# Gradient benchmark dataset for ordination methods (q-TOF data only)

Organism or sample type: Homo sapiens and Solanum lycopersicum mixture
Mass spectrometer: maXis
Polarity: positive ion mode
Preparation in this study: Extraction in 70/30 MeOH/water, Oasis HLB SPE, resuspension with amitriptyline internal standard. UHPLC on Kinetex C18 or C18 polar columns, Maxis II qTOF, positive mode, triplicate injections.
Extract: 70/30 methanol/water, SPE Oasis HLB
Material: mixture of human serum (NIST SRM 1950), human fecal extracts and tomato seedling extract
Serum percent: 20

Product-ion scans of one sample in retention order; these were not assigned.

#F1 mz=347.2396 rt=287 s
(130.0657 0.14)  (149.0724 0.44)  (161.0724 0.21)  (175.0886 1.00)  (192.0659 0.28)  (209.0932 0.15)  (218.0837 0.49)  (221.0941 0.58)  (244.2054 0.17)  (287.2122 0.22)

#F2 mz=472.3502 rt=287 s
(149.0982 0.29)  (161.1345 0.48)  (271.2069 0.98)  (272.2079 0.19)  (383.2932 0.18)  (384.2943 0.10)  (394.3094 0.26)  (412.3204 1.00)  (413.3218 0.11)  (454.3296 0.16)

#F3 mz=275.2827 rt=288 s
(88.0764 0.56)  (102.0930 0.59)  (106.0874 0.91)  (137.0594 0.18)  (203.9392 0.11)  (213.2455 0.13)  (230.2495 0.36)  (231.2510 0.17)  (256.2664 1.00)  (257.2650 0.23)

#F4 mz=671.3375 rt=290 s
(169.0884 0.11)  (180.1068 0.13)  (213.1296 0.10)  (283.0590 0.10)  (347.0921 0.18)  (365.1057 0.23)  (509.2722 1.00)  (510.2742 0.27)  (602.0192 0.12)  (669.2985 0.10)

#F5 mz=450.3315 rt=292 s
(158.0825 0.31)  (161.1339 0.50)  (175.1494 0.42)  (201.1643 1.00)  (215.1795 0.38)  (229.1599 0.28)  (321.2561 0.44)  (339.2667 0.80)  (414.3002 0.83)  (415.3041 0.25)

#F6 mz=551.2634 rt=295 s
(121.1008 0.19)  (133.1037 0.21)  (135.1175 0.38)  (149.1355 0.26)  (159.1173 0.18)  (215.1794 0.89)  (216.1839 0.19)  (233.1910 1.00)  (234.1939 0.20)  (325.2389 0.16)

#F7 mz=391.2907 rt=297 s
(107.0861 0.21)  (145.1052 0.19)  (147.1187 0.21)  (161.1354 0.29)  (199.1494 0.18)  (201.1651 0.32)  (213.1678 0.29)  (215.1814 1.00)  (327.2676 0.45)  (355.2659 0.27)

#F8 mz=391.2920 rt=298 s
(145.1033 0.20)  (147.1177 0.26)  (161.1345 0.19)  (199.1494 0.20)  (201.1655 0.24)  (213.1646 0.22)  (215.1803 1.00)  (309.2586 0.34)  (327.2675 0.48)  (355.2654 0.32)

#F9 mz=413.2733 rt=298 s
(105.0721 0.56)  (161.1300 1.00)  (199.0394 0.63)  (199.1475 0.62)  (209.0792 0.47)  (271.2080 0.66)  (273.2254 0.94)  (302.2445 0.51)  (337.2234 0.50)  (411.2694 0.48)

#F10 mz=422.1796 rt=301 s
(105.0721 0.10)  (145.1032 0.05)  (162.1356 0.06)  (263.0842 1.00)  (264.0863 0.14)  (280.1022 0.05)  (281.0867 0.24)  (291.0768 0.10)  (309.0890 0.21)  (331.2134 0.05)

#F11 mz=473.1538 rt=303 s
(133.0981 0.78)  (147.1192 0.87)  (187.1495 0.80)  (193.0905 0.94)  (199.1437 0.79)  (205.1258 0.89)  (213.1696 0.77)  (361.1351 0.88)  (445.1161 0.94)  (470.3034 1.00)

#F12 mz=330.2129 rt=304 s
(97.1016 0.07)  (123.0478 0.20)  (149.0564 0.09)  (150.0995 0.08)  (185.0601 0.16)  (186.2273 0.14)  (188.1120 0.09)  (188.1644 0.31)  (328.2753 0.10)  (328.3235 1.00)

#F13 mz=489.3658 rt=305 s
(147.1177 0.24)  (177.1649 0.39)  (187.1528 0.27)  (189.1672 0.49)  (190.1671 0.22)  (201.1656 0.83)  (205.1605 1.00)  (219.1774 0.50)  (407.3285 0.35)  (425.3442 0.23)

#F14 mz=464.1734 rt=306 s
(201.0867 0.19)  (256.1265 0.16)  (258.1375 0.13)  (268.1240 0.13)  (269.1322 0.16)  (270.1402 1.00)  (282.1438 0.31)  (296.1571 0.27)  (297.1647 0.31)  (386.1902 0.34)

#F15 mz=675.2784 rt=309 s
(555.1898 0.25)  (556.1909 0.14)  (573.2002 0.10)  (617.2208 0.09)  (643.2407 0.18)  (644.2421 0.24)  (645.2472 0.19)  (660.2444 1.00)  (661.2482 0.41)  (662.2413 0.21)

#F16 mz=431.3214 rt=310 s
(133.0677 1.00)  (134.0692 0.14)  (159.1191 0.13)  (175.1144 0.21)  (253.1961 0.27)  (255.2151 0.15)  (271.2108 0.38)  (281.2242 0.14)  (289.2175 0.15)  (413.3027 0.24)

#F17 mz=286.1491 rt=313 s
(115.0555 0.24)  (116.0585 0.02)  (135.0457 0.28)  (143.0508 0.20)  (159.0463 0.04)  (171.0449 0.21)  (173.0625 0.07)  (201.0561 1.00)  (202.0604 0.14)  (286.1451 0.11)

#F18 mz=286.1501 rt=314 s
(115.0555 0.27)  (135.0457 0.28)  (143.0506 0.28)  (144.0540 0.03)  (151.1006 0.03)  (159.0462 0.07)  (171.0459 0.25)  (173.0616 0.11)  (201.0562 1.00)  (202.0597 0.15)

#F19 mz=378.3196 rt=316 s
(209.1323 0.17)  (292.2021 0.24)  (293.1854 0.20)  (302.1858 0.22)  (305.2956 1.00)  (306.2986 0.20)  (332.3057 0.30)  (333.3113 0.16)  (334.3242 0.22)  (376.2603 0.45)

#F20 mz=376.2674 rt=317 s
(125.0724 0.14)  (208.1478 0.19)  (209.1302 0.72)  (218.1311 0.43)  (275.1786 0.42)  (292.2020 0.91)  (293.1855 0.53)  (302.1872 1.00)  (303.1918 0.24)  (305.2982 0.11)

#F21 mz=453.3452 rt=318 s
(121.1026 0.31)  (133.1018 0.30)  (145.1012 0.34)  (159.1184 0.32)  (187.1500 0.57)  (189.1655 0.53)  (201.1647 1.00)  (213.1655 0.29)  (215.1805 0.43)  (219.1745 0.40)

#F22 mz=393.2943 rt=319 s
(208.1401 0.04)  (209.1037 0.05)  (209.1325 0.09)  (292.2071 0.12)  (293.1912 0.05)  (294.1935 0.05)  (302.1895 0.12)  (376.2610 1.00)  (377.2659 0.11)  (378.2626 0.04)

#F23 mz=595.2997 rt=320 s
(93.0722 0.04)  (95.0859 0.05)  (107.0877 0.05)  (109.1010 0.06)  (121.1022 0.06)  (135.1189 0.06)  (308.1271 0.11)  (335.2596 1.00)  (336.2635 0.21)  (337.2623 0.04)

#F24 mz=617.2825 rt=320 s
(283.0209 1.00)  (284.0284 0.14)  (333.2050 0.39)  (335.2224 0.14)  (335.2601 0.41)  (476.0043 0.09)  (477.9896 0.13)  (540.0098 0.27)  (558.0216 0.11)  (617.2763 0.12)

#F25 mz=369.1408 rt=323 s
(117.0337 0.17)  (145.0302 0.75)  (149.0607 0.10)  (151.0763 0.06)  (161.0613 0.16)  (177.0563 1.00)  (178.0591 0.12)  (225.0914 0.10)  (253.0879 0.23)  (285.1132 0.12)

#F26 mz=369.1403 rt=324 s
(117.0351 0.18)  (145.0298 0.82)  (146.0347 0.10)  (149.0614 0.14)  (161.0613 0.21)  (177.0555 1.00)  (178.0608 0.11)  (225.0927 0.09)  (253.0872 0.27)  (285.1108 0.15)

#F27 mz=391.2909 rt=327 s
(145.1023 0.67)  (149.1348 0.25)  (199.1496 0.35)  (201.1650 0.27)  (213.1661 0.24)  (215.1810 0.29)  (309.2589 1.00)  (310.2620 0.25)  (337.2525 0.23)  (355.2635 0.50)

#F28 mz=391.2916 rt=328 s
(145.1028 0.76)  (147.1184 0.21)  (149.1340 0.28)  (199.1501 0.34)  (201.1656 0.25)  (213.1657 0.28)  (215.1815 0.27)  (309.2596 1.00)  (310.2618 0.21)  (355.2645 0.47)

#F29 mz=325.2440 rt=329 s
(91.0550 0.61)  (95.0873 0.47)  (107.0880 1.00)  (121.1021 0.62)  (131.0873 0.55)  (133.1035 0.68)  (135.1186 0.65)  (145.1016 0.57)  (159.1174 0.54)  (215.1813 0.74)

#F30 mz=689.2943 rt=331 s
(557.2018 0.04)  (630.2307 0.05)  (657.2576 0.12)  (658.2662 0.19)  (659.2615 0.13)  (660.2690 0.12)  (671.2735 0.14)  (672.2770 0.08)  (673.2787 0.05)  (689.2840 1.00)

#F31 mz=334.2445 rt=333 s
(86.0975 0.19)  (112.0794 0.13)  (123.0457 0.57)  (124.0497 0.09)  (140.1133 0.04)  (142.1235 0.05)  (149.0638 0.07)  (151.0750 0.05)  (224.2076 0.07)  (334.2408 1.00)

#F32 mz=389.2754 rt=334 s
(133.1040 0.32)  (145.1045 0.35)  (147.1205 0.86)  (187.1490 0.28)  (199.1521 0.30)  (213.1658 0.43)  (307.2420 0.32)  (325.2562 1.00)  (335.2388 0.30)  (353.2502 0.31)

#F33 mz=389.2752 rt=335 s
(145.1037 0.44)  (147.1188 1.00)  (159.1191 0.19)  (197.1347 0.24)  (199.1514 0.37)  (211.1515 0.25)  (213.1665 0.35)  (307.2439 0.29)  (325.2570 0.81)  (353.2475 0.29)

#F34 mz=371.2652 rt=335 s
(133.1046 0.23)  (145.1039 0.41)  (147.1195 1.00)  (159.1219 0.17)  (171.1182 0.19)  (197.1355 0.40)  (199.1506 0.37)  (211.1484 0.23)  (325.2554 0.52)  (326.2627 0.15)

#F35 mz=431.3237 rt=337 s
(105.0743 0.37)  (133.0681 0.75)  (133.1040 0.32)  (145.1017 0.53)  (197.1335 0.29)  (269.1872 0.28)  (287.2021 0.53)  (377.2838 0.36)  (395.2975 1.00)  (413.3074 0.33)

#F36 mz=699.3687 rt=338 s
(261.2301 0.01)  (307.2310 0.01)  (347.1025 0.01)  (365.1059 0.02)  (413.2446 0.02)  (437.1985 0.02)  (537.3085 0.16)  (538.3136 0.03)  (697.3574 0.01)  (699.3585 1.00)

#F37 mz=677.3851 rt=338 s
(135.1183 0.13)  (145.1041 0.10)  (149.1361 0.13)  (173.1356 0.11)  (187.1507 0.09)  (243.2138 0.27)  (261.2248 1.00)  (262.2278 0.23)  (335.2605 0.28)  (353.2720 0.19)

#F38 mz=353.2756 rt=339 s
(95.0873 0.70)  (107.0866 0.66)  (109.1020 0.56)  (121.1017 0.55)  (135.1203 0.62)  (145.1030 0.56)  (149.1360 0.58)  (159.1199 0.42)  (173.1365 0.49)  (261.2215 1.00)

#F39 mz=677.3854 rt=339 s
(121.1032 0.11)  (135.1187 0.11)  (149.1353 0.13)  (173.1358 0.10)  (187.1506 0.10)  (243.2136 0.26)  (261.2241 1.00)  (262.2277 0.19)  (335.2614 0.24)  (353.2723 0.17)

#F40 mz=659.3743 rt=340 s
(95.0866 0.15)  (97.0300 0.20)  (107.0868 0.13)  (115.0410 0.15)  (127.0410 0.26)  (133.1035 0.13)  (183.0662 0.13)  (261.2213 0.41)  (335.2601 1.00)  (336.2635 0.32)

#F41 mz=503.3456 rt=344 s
(145.1013 0.14)  (161.1363 0.13)  (173.1328 0.14)  (175.1507 0.23)  (189.1652 0.27)  (191.1445 0.22)  (203.1793 1.00)  (204.1818 0.17)  (439.3257 0.14)  (501.3554 0.18)

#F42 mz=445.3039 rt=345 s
(165.1284 0.29)  (173.0977 0.37)  (181.1217 0.26)  (227.1448 0.39)  (265.1597 0.31)  (283.1674 0.28)  (301.1790 0.33)  (331.2263 0.25)  (409.2722 0.63)  (427.2836 1.00)

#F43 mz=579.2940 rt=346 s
(121.1019 0.09)  (135.1173 0.12)  (149.1336 0.11)  (163.1490 0.10)  (173.1330 0.12)  (243.2110 0.30)  (261.2218 1.00)  (262.2249 0.19)  (335.2591 0.14)  (353.2685 0.22)

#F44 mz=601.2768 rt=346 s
(146.9721 0.02)  (212.9849 0.02)  (230.9909 0.11)  (249.0016 0.05)  (341.0486 0.06)  (357.2468 0.02)  (375.2492 1.00)  (376.2515 0.24)  (377.2548 0.04)  (417.2567 0.04)

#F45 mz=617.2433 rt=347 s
(264.9691 0.43)  (282.9784 0.67)  (300.9885 1.00)  (317.1789 0.66)  (335.1854 0.51)  (375.0261 0.19)  (391.2103 0.16)  (477.9852 0.13)  (540.0079 0.28)  (599.2123 0.14)

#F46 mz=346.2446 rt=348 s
(123.0455 1.00)  (124.0455 0.07)  (131.0488 0.06)  (149.0663 0.07)  (155.0581 0.07)  (163.0772 0.17)  (175.0802 0.08)  (185.0983 0.07)  (245.1563 0.06)  (346.2408 0.20)

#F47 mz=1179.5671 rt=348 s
(113.0627 0.07)  (155.0708 0.10)  (375.2498 1.00)  (376.2516 0.28)  (377.2522 0.08)  (583.2560 0.08)  (601.2615 0.82)  (602.2588 0.16)  (603.2635 0.11)  (623.2325 0.08)

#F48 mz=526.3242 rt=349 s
(145.1022 0.28)  (147.1186 0.11)  (149.1352 0.14)  (199.1496 0.15)  (201.1624 0.13)  (215.1785 0.12)  (309.2568 1.00)  (310.2630 0.29)  (337.2522 0.20)  (355.2622 0.32)

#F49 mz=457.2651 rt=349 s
(109.1066 0.07)  (135.1209 0.06)  (155.0110 0.16)  (159.1199 0.06)  (177.1639 0.11)  (187.1408 0.05)  (211.2064 0.09)  (285.2428 1.00)  (286.2443 0.23)  (455.3087 0.08)

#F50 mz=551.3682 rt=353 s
(136.1120 0.53)  (165.0913 0.09)  (180.1023 1.00)  (181.1056 0.16)  (252.1578 0.08)  (259.1832 0.24)  (260.1843 0.06)  (301.1856 0.05)  (426.2707 0.13)  (427.2729 0.09)

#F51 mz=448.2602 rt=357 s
(91.0560 0.10)  (132.0120 1.00)  (145.1014 0.13)  (147.1200 0.12)  (157.1005 0.09)  (159.1201 0.18)  (192.0352 0.21)  (342.2217 0.10)  (388.2290 0.20)  (402.2447 0.37)

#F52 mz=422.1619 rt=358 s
(201.0817 0.04)  (242.1098 0.06)  (256.1240 0.06)  (257.1336 0.04)  (270.1391 1.00)  (271.1424 0.18)  (284.1552 0.25)  (342.1606 0.11)  (343.1662 0.04)  (344.1731 0.11)

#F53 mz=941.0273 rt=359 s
(86.0969 0.07)  (129.1022 0.17)  (181.0957 0.10)  (187.0826 0.10)  (187.1070 1.00)  (188.1101 0.09)  (209.0955 0.13)  (242.1861 0.07)  (316.1454 0.09)  (428.2470 0.06)

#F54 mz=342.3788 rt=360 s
(81.0638 0.23)  (121.1037 0.20)  (163.0728 0.24)  (184.2040 0.26)  (186.2215 0.68)  (202.2176 1.00)  (240.2345 0.28)

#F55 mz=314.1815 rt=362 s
(103.0554 0.25)  (129.0652 0.05)  (131.0495 1.00)  (132.0508 0.12)  (135.0442 0.06)  (138.0919 0.37)  (149.0559 0.05)  (159.0841 0.03)  (161.0599 0.28)  (187.0721 0.05)

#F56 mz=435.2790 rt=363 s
(109.1038 0.29)  (149.1360 0.44)  (295.1528 0.41)  (333.2407 1.00)  (334.2420 0.24)  (357.2378 0.51)  (375.2480 0.54)  (381.3144 0.24)  (413.2379 0.38)  (431.2494 0.32)

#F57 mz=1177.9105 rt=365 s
(339.2664 0.06)  (340.2706 0.01)  (357.2770 1.00)  (358.2805 0.26)  (359.2838 0.03)  (375.2876 0.15)  (376.2908 0.04)  (767.5737 0.02)  (785.5876 0.08)  (786.5928 0.04)

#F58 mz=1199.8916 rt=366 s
(415.2795 1.00)  (416.2834 0.24)  (417.2864 0.03)  (433.2900 0.10)  (434.2924 0.02)  (807.5698 0.10)  (808.5732 0.05)  (809.5765 0.01)

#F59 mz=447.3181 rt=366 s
(133.1027 0.26)  (159.1176 0.23)  (173.1336 0.33)  (185.1310 0.23)  (187.1503 0.34)  (297.2215 0.39)  (315.2319 1.00)  (411.2880 0.76)  (412.2894 0.22)  (429.2995 0.66)

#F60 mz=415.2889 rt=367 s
(133.1030 0.07)  (147.1158 0.11)  (159.1180 0.08)  (161.1330 0.11)  (211.1484 0.10)  (225.1655 0.08)  (247.1699 0.07)  (338.2542 0.07)  (355.2568 0.11)  (413.2637 1.00)

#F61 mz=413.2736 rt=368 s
(121.0997 0.51)  (175.1503 0.58)  (199.1505 0.60)  (213.1621 0.92)  (231.1786 0.42)  (247.1694 1.00)  (261.1849 0.50)  (319.2462 0.42)  (337.2509 0.78)  (355.2675 0.65)

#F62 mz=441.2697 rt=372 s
(95.0867 0.03)  (96.0892 0.03)  (98.9845 0.26)  (155.0114 0.58)  (173.0202 0.04)  (225.2217 0.04)  (268.2645 0.24)  (269.2664 0.05)  (299.2577 1.00)  (300.2583 0.26)

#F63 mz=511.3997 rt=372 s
(137.1085 1.00)  (173.1330 0.12)  (201.1625 0.23)  (215.1794 0.17)  (236.0889 0.12)  (257.1917 0.11)  (321.2554 0.22)  (339.2707 0.16)  (475.3683 0.29)  (476.3745 0.16)

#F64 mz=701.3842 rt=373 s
(123.0470 0.07)  (203.0544 0.06)  (293.0527 0.07)  (359.1753 0.08)  (365.1062 0.21)  (393.2598 0.64)  (421.1272 0.08)  (539.2448 0.12)  (539.3144 1.00)  (540.3173 0.32)

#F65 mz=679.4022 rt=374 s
(123.1175 0.15)  (135.1172 0.13)  (147.1183 0.12)  (161.1314 0.12)  (179.1808 0.11)  (245.2257 0.73)  (263.2369 1.00)  (264.2416 0.17)  (337.2713 0.68)  (338.2737 0.12)

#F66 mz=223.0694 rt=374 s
(118.0420 0.24)  (151.0236 0.24)  (171.0111 0.25)  (190.9976 0.99)  (192.0018 0.29)  (192.9973 0.36)  (207.0343 0.73)  (208.0303 0.24)  (209.0125 1.00)  (218.9801 0.27)

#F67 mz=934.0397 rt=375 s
(129.1025 0.16)  (187.1085 1.00)  (188.1064 0.08)  (209.0904 0.13)  (290.0806 0.12)  (298.1385 0.14)  (387.1336 0.16)  (500.2228 0.19)  (613.2853 0.12)  (684.3386 0.09)

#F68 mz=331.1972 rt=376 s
(173.0619 0.35)  (191.1071 0.30)  (197.0972 0.45)  (215.1082 1.00)  (216.1118 0.23)  (225.1260 0.38)  (229.1212 0.18)  (243.1384 0.29)  (267.1761 0.42)  (285.1849 0.47)

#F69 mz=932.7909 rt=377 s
(129.1027 0.18)  (143.1178 0.07)  (187.0753 0.06)  (187.1081 1.00)  (188.1113 0.10)  (209.0934 0.18)  (316.1452 0.09)  (473.3242 0.06)  (499.2841 0.11)  (500.2085 0.06)

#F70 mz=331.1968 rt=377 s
(173.0610 0.21)  (191.1071 0.28)  (197.0965 0.23)  (215.1072 1.00)  (216.1112 0.12)  (225.1271 0.27)  (229.1229 0.17)  (243.1377 0.20)  (267.1740 0.29)  (285.1841 0.45)

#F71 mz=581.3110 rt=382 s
(109.1026 0.13)  (123.1177 0.13)  (137.1327 0.14)  (149.1322 0.15)  (163.1504 0.12)  (245.2260 0.70)  (246.2320 0.14)  (263.2358 1.00)  (264.2400 0.22)  (337.2723 0.40)

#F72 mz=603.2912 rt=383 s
(212.9829 0.06)  (214.0485 0.04)  (230.9932 0.05)  (249.0012 0.11)  (321.2202 0.04)  (341.0434 0.06)  (342.0561 0.03)  (377.2638 1.00)  (378.2654 0.17)  (419.2773 0.03)

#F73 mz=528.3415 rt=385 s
(161.1328 0.19)  (201.1636 0.18)  (215.1810 0.26)  (229.1588 0.22)  (236.0919 0.39)  (321.2575 0.29)  (339.2669 0.62)  (340.2706 0.16)  (492.3083 1.00)  (493.3116 0.33)

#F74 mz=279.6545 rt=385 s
(98.9849 0.13)  (104.1100 0.17)  (125.0014 0.42)  (165.0024 0.13)  (181.0304 0.30)  (184.0745 1.00)  (190.9616 0.31)  (198.9699 0.17)  (216.9781 0.38)  (240.1004 0.27)

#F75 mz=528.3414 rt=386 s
(147.1173 0.14)  (201.1642 0.15)  (211.1488 0.15)  (215.1796 0.27)  (229.1595 0.18)  (236.0925 0.41)  (321.2569 0.28)  (339.2671 0.54)  (492.3078 1.00)  (493.3111 0.31)

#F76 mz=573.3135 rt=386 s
(95.0858 0.02)  (98.9855 0.04)  (155.0117 0.13)  (173.0213 0.04)  (239.2374 0.05)  (261.0374 0.04)  (313.2729 1.00)  (314.2767 0.19)  (315.2803 0.02)  (317.0661 0.02)

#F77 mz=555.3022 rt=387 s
(98.9833 0.12)  (137.1328 0.07)  (155.0123 1.00)  (185.1280 0.06)  (198.9793 0.06)  (239.2354 0.25)  (313.2728 0.56)  (314.2748 0.08)  (401.2886 0.06)  (553.3101 0.08)

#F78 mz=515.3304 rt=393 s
(107.0861 0.21)  (109.1015 0.20)  (121.1022 0.29)  (135.1180 0.31)  (149.1341 0.26)  (173.1333 0.21)  (243.2114 0.29)  (261.2219 1.00)  (262.2251 0.21)  (335.2576 0.24)

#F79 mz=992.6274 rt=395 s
(155.0094 0.09)  (245.2274 0.08)  (306.2765 0.12)  (337.2702 1.00)  (338.2817 0.21)  (460.2787 0.17)  (461.2747 0.10)  (478.2941 0.44)  (479.2963 0.13)  (537.3038 0.13)

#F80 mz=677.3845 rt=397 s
(347.6750 0.03)  (349.2336 1.00)  (350.2373 0.20)  (351.2415 0.04)  (353.3032 0.02)  (365.1116 0.02)  (421.1305 0.02)  (483.2392 0.02)  (515.3149 0.20)  (516.3205 0.07)

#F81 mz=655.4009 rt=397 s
(109.1028 0.07)  (123.1179 0.04)  (221.2281 0.05)  (239.2387 0.50)  (240.2410 0.10)  (257.2458 0.11)  (313.2728 1.00)  (314.2770 0.20)  (315.2758 0.04)  (331.2851 0.07)

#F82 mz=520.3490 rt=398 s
(86.0968 0.02)  (104.1076 0.16)  (125.0005 0.06)  (184.0739 1.00)  (185.0772 0.06)  (258.1106 0.02)  (337.2729 0.03)  (502.3260 0.03)

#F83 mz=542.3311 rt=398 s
(104.1079 0.31)  (146.9823 0.21)  (184.0738 0.26)  (337.2041 0.03)  (337.2735 0.14)  (338.2761 0.04)  (439.2214 0.02)  (483.2465 1.00)  (484.2507 0.23)  (485.2521 0.04)

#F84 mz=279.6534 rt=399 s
(104.1079 0.50)  (125.0011 0.28)  (136.9319 0.23)  (154.9437 0.21)  (172.9526 0.30)  (184.0737 1.00)  (190.9634 0.64)  (198.9694 0.22)  (216.9795 0.69)  (228.9792 0.27)

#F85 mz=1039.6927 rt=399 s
(104.1078 0.13)  (184.0738 0.27)  (185.0772 0.01)  (502.3266 0.06)  (503.3297 0.02)  (520.3373 1.00)  (521.3405 0.26)  (522.3411 0.04)  (534.3535 0.01)  (542.3199 0.02)

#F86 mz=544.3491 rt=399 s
(86.0968 0.03)  (104.1078 0.21)  (125.0004 0.06)  (146.9829 0.05)  (184.0739 1.00)  (185.0773 0.06)  (337.2728 0.03)  (483.2452 0.16)  (484.2506 0.04)  (526.3253 0.03)

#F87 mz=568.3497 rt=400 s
(104.1075 0.19)  (105.1105 0.02)  (124.9998 0.04)  (146.9823 0.04)  (184.0742 1.00)  (185.0772 0.06)  (258.1105 0.02)  (507.2457 0.15)  (508.2489 0.05)  (550.3280 0.02)

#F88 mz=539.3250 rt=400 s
(104.1079 0.53)  (146.9831 0.23)  (184.0726 0.27)  (337.1992 0.05)  (337.2723 0.14)  (473.1914 0.08)  (483.2465 1.00)  (484.2476 0.07)  (502.3274 0.09)  (537.2942 0.08)

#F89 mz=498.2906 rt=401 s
(88.0404 0.06)  (98.9867 0.08)  (155.0082 0.08)  (165.0931 0.07)  (173.0228 0.07)  (184.0751 0.19)  (239.2373 0.06)  (313.2717 1.00)  (314.2765 0.24)  (326.2670 0.08)

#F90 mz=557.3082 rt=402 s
(95.0857 0.05)  (109.1012 0.09)  (123.1166 0.06)  (137.1329 0.05)  (191.0008 0.04)  (239.2371 0.54)  (240.2414 0.10)  (257.2461 0.14)  (313.2728 1.00)  (314.2755 0.20)

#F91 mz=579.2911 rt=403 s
(149.0196 0.03)  (212.9855 0.04)  (230.9941 0.10)  (249.0029 0.12)  (313.2768 0.03)  (341.0509 0.07)  (353.2657 1.00)  (354.2703 0.18)  (395.2789 0.04)  (481.3135 0.03)

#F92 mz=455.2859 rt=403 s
(98.9837 0.15)  (155.0118 0.77)  (159.1194 0.15)  (173.0230 0.19)  (189.1631 0.14)  (201.1629 0.23)  (203.1786 0.17)  (257.2444 0.15)  (313.2726 1.00)  (314.2752 0.45)

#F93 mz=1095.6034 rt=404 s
(111.0455 0.03)  (191.0010 0.07)  (209.0124 0.03)  (239.2368 0.24)  (240.2414 0.03)  (313.2733 0.10)  (537.3008 0.04)  (539.2856 1.00)  (540.2890 0.24)  (541.2863 0.07)

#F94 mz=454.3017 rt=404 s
(95.0878 0.02)  (109.1021 0.03)  (137.1351 0.02)  (155.0119 0.04)  (187.1550 0.03)  (239.2386 0.05)  (257.2509 0.12)  (282.2796 0.10)  (313.2741 1.00)  (314.2773 0.21)

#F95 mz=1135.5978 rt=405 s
(230.9945 0.06)  (249.0033 0.04)  (341.0476 0.03)  (353.2642 0.87)  (354.2690 0.16)  (539.2811 0.04)  (561.2712 0.04)  (579.2795 1.00)  (580.2841 0.23)  (581.2786 0.10)

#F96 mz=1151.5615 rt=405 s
(155.0708 0.03)  (577.2340 0.02)  (595.2430 1.00)  (596.2509 0.23)  (597.2484 0.07)  (598.2502 0.03)  (613.2562 0.18)  (614.2604 0.05)  (636.2695 0.03)  (925.5178 0.04)

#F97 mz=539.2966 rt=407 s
(109.0289 0.07)  (111.0463 0.04)  (127.0413 0.11)  (132.9940 0.06)  (191.0042 0.09)  (239.2391 0.17)  (257.2433 0.03)  (313.2731 0.07)  (537.3010 1.00)  (539.3007 0.10)

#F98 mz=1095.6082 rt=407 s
(191.0014 0.07)  (209.0117 0.03)  (239.2369 0.28)  (240.2408 0.04)  (313.2737 0.13)  (537.3023 0.31)  (538.3046 0.10)  (539.2858 1.00)  (540.2915 0.23)  (541.2845 0.07)

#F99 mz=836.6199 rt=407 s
(145.1002 0.37)  (150.1162 0.29)  (161.1321 0.46)  (253.1902 1.00)  (254.2028 0.28)  (261.2205 0.42)  (595.2382 0.34)  (819.5931 0.44)  (833.4724 0.32)  (834.4625 0.80)

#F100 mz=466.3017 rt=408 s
(86.0971 0.09)  (95.0871 0.10)  (149.1351 0.11)  (151.0775 0.39)  (152.0807 0.11)  (191.1069 0.16)  (205.1222 0.12)  (294.2810 0.27)  (325.2727 1.00)  (326.2779 0.27)
